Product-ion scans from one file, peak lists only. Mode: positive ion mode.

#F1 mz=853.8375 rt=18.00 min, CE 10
#m/z 相対強度
263.1379 106
274.0919 34
577.2740 35
853.8383 999

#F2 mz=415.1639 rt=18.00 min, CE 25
#m/z 相対強度
89.0594 28
133.0856 18
227.0588 180
245.0693 999
246.0727 62
263.0799 288
264.0836 19
268.0854 38
397.1532 19
415.1638 402

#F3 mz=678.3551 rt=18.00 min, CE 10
#m/z 相対強度
675.3516 9
678.3547 999

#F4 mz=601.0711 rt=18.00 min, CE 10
#m/z 相対強度
594.1885 34
595.6948 29
599.3195 61
599.4442 32
599.5702 30
601.0716 999

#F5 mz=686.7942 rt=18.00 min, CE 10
#m/z 相対強度
681.0756 18
684.7916 21
686.7951 999

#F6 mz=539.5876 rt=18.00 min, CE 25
#m/z 相対強度
70.0650 999
71.0684 31
72.0807 18
110.0712 316
111.0744 16
127.0865 180
155.0813 271
156.0846 16
213.0869 62
252.1343 29
263.1388 673
264.1424 85
273.1344 21
310.1398 57
312.1555 31
365.6795 18
367.1608 27
372.1662 24
379.6770 46
380.1785 14
400.1974 19
409.2077 18
418.2083 22
421.7004 42
422.2024 20
439.2063 15
443.2052 15
450.7138 15
464.2136 37
466.2294 23
482.2261 13
488.2296 145
488.5639 119
488.8984 38
527.7423 20
539.5883 38

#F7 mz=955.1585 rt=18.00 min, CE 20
#m/z 相対強度
86.0968 22
150.0585 40
173.0921 13
187.0714 17
201.0872 43
261.0906 104
279.1011 60
314.1710 14
316.1139 24
465.1649 22
612.8376 30
613.3401 17
675.3014 99
676.3048 34
681.3667 63
681.8682 45
682.3693 16
745.8886 56
746.3891 37
762.3325 14
800.4382 19
800.7735 24
802.4312 35
802.9299 24
862.4605 24
862.7944 41
863.1294 31
889.1327 13
905.4751 54
905.8089 81
906.1424 60
906.4765 23
949.1546 19
949.4875 19
950.1547 31
955.1581 999

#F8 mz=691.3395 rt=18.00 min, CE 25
#m/z 相対強度
70.0625 533
72.0781 56
86.0939 104
110.0688 82
127.0840 46
155.0792 307
226.1526 64
254.1479 253
263.1372 360
264.1408 43
339.2369 43
367.2328 50
440.6728 138
441.1744 57
464.2130 45
469.7727 53
498.2841 196
498.7855 95
540.8286 113
541.3299 56
546.7135 53
552.2358 305
552.5701 287
552.9040 136
553.2388 41
554.8267 184
555.3278 110
596.2471 82
596.7482 45
640.9865 47
641.3200 55
686.8346 90
687.0864 177
687.3371 84
687.5873 73
691.3390 999

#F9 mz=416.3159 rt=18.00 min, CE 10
#m/z 相対強度
416.3157 999

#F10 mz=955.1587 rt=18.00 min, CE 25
#m/z 相対強度
70.0656 361
86.0969 395
102.0554 155
104.0533 116
150.0587 470
173.0924 226
183.1495 280
187.0716 263
201.0873 597
211.1444 196
242.1500 141
261.0906 999
279.1011 395
314.1716 151
316.1140 216
397.2084 200
526.2506 141
603.8334 128
612.8382 157
675.3015 513
676.3041 161
681.3674 377
681.8689 289
745.8887 256
746.3897 201
762.3340 129
802.4299 165
802.9323 129
862.4602 136
862.7940 180
863.1294 108
905.4745 203
905.8089 318
906.1427 228
949.4885 116
955.1584 883

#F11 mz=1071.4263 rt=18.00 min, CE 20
#m/z 相対強度
110.0712 80
244.0929 161
345.1042 132
373.1350 159
427.1456 160
444.1728 201
445.1722 76
457.1193 68
474.1461 373
499.2194 95
528.1937 160
538.1782 90
545.2204 115
555.2040 141
556.1877 348
573.2148 679
577.2248 132
586.1628 81
603.1895 298
657.2363 72
660.2108 79
667.2210 92
674.2625 90
684.2454 149
685.2314 261
702.2571 821
703.2608 96
741.2690 86
742.3062 72
759.2784 224
807.2806 181
878.3525 140
888.3368 107
889.3199 215
906.3469 337
1071.4255 999

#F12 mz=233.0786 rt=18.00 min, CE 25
#m/z 相対強度
56.9647 17
81.0698 17
84.9598 102
93.0697 14
102.9701 31
120.0807 17
120.9809 11
121.1010 22
154.0862 79
158.9277 35
163.0276 15
168.9250 18
172.0965 49
174.1276 13
176.9382 24
186.9225 29
186.9356 31
191.9409 28
192.9107 14
192.9399 39
204.9330 33
209.0486 34
209.9134 31
209.9515 37
210.9506 175
211.0641 26
211.0816 28
214.9177 31
215.0660 54
215.0888 27
215.1396 20
223.0919 20
227.0591 17
228.9612 27
229.0916 11
233.0774 999

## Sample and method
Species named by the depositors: Homo sapiens
Study: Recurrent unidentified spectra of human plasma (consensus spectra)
